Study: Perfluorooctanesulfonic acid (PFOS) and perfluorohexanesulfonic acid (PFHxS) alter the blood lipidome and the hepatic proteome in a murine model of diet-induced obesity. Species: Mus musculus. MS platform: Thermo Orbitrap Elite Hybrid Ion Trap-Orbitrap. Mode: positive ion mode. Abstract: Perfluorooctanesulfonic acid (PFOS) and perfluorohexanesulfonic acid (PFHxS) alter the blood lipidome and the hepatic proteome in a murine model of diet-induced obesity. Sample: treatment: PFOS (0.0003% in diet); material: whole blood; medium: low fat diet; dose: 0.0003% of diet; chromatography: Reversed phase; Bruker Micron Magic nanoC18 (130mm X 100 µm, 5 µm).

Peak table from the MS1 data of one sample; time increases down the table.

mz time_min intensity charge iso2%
548.617 5.05 1.0e3 - -
1185.307 5.09 1.3e4 1 -
505.087 5.09 1.0e4 1 -
1259.326 5.09 7.3e3 1 106
1146.325 5.09 5.5e3 1 82
578.126 5.09 5.0e3 - -
1334.345 5.09 5.0e3 1 79
491.052 5.09 4.0e3 - -
1077.262 5.09 3.4e3 - -
425.287 5.09 2.8e3 - -
1369.383 5.09 2.4e3 1 67
358.071 5.09 2.0e3 - -
1077.306 5.09 1.9e3 - -
799.183 5.09 1.8e3 1 51
550.217 5.09 1.6e3 - -
1151.282 5.09 1.4e3 1 68
1021.239 5.09 1.2e3 - -
361.032 5.09 1.1e3 - -
621.637 5.09 1.0e3 2 -
393.083 5.13 9.2e3 1 -
470.098 5.13 2.2e3 1 -
374.102 5.13 1.5e3 - -
617.137 5.13 1.0e3 - -
447.123 5.16 5.9e3 - -
725.164 5.16 1.1e3 - -
543.117 5.19 2.7e3 - -
670.173 5.19 1.6e3 - -
684.203 5.21 1.1e4 1 35
667.176 5.21 9.4e3 1 -
594.157 5.21 9.4e3 - -
595.154 5.21 6.0e3 1 -
622.736 5.21 1.6e3 - -
607.210 5.21 1.5e3 - -
689.158 5.21 1.3e3 - -
420.784 5.21 1.1e3 - -
540.733 5.26 2.1e3 - -
1038.270 5.31 1.6e4 1 52
1072.307 5.33 1.0e4 1 85
1185.307 5.33 6.1e3 1 -
1112.289 5.33 5.3e3 1 -
1221.345 5.33 5.0e3 1 -
1260.326 5.33 4.8e3 - -
965.249 5.33 4.0e3 - -
1220.344 5.33 3.7e3 - -
595.138 5.33 3.2e3 - -
925.270 5.33 2.4e3 - -
669.156 5.33 1.7e3 - -
742.685 5.33 1.6e3 - -
597.133 5.33 1.3e3 - -
547.618 5.33 1.3e3 2 -
1190.305 5.41 1.7e3 - -
1298.365 5.41 1.5e3 - -
614.178 5.43 1.4e3 - -
524.768 5.46 3.7e3 - -
548.726 5.57 1.2e3 - -
764.667 5.66 2.2e3 - -
780.632 5.66 1.1e3 - -
1185.307 5.69 5.1e3 - -
644.718 5.69 4.0e3 - -
1190.305 5.69 1.4e3 - -
758.650 5.69 1.2e3 - -
639.698 5.75 1.0e3 1 -
674.683 5.77 1.3e3 - -
852.596 5.77 1.1e3 - -
647.680 5.77 1.1e3 - -
660.682 5.80 1.8e3 1 -
1004.566 5.82 1.1e3 - -
1074.306 5.93 7.5e3 - -
1221.345 5.93 4.4e3 - -
1111.289 5.93 4.1e3 - -
1262.325 5.93 2.6e3 - -
852.248 5.93 2.0e3 - -
855.207 5.93 1.1e3 - -
666.699 6.09 2.8e3 - -
704.646 6.09 2.3e3 - -
562.715 6.09 2.2e3 - -
786.649 6.09 1.7e3 - -
884.616 6.09 1.3e3 - -
576.715 6.09 1.2e3 - -
1037.270 6.14 7.3e3 1 81
1072.307 6.14 5.5e3 1 76
1186.308 6.14 3.3e3 1 -
1113.287 6.14 2.4e3 - -
1111.288 6.14 2.2e3 - -
625.698 6.14 1.8e3 - -
966.250 6.14 1.3e3 - -
830.613 6.14 1.2e3 - -
1297.364 6.14 1.2e3 - -
1263.324 6.14 1.2e3 - -
1335.345 6.14 1.1e3 1 -
505.749 6.14 1.0e3 - -
1260.327 6.17 1.8e3 - -
546.750 6.19 2.9e3 - -
682.664 6.19 1.6e3 - -
1295.364 6.19 1.4e3 - -
565.724 6.19 1.2e3 - -
628.707 6.19 1.1e3 - -
710.663 6.22 2.1e3 - -
587.706 6.22 1.5e3 - -
802.614 6.22 1.2e3 - -
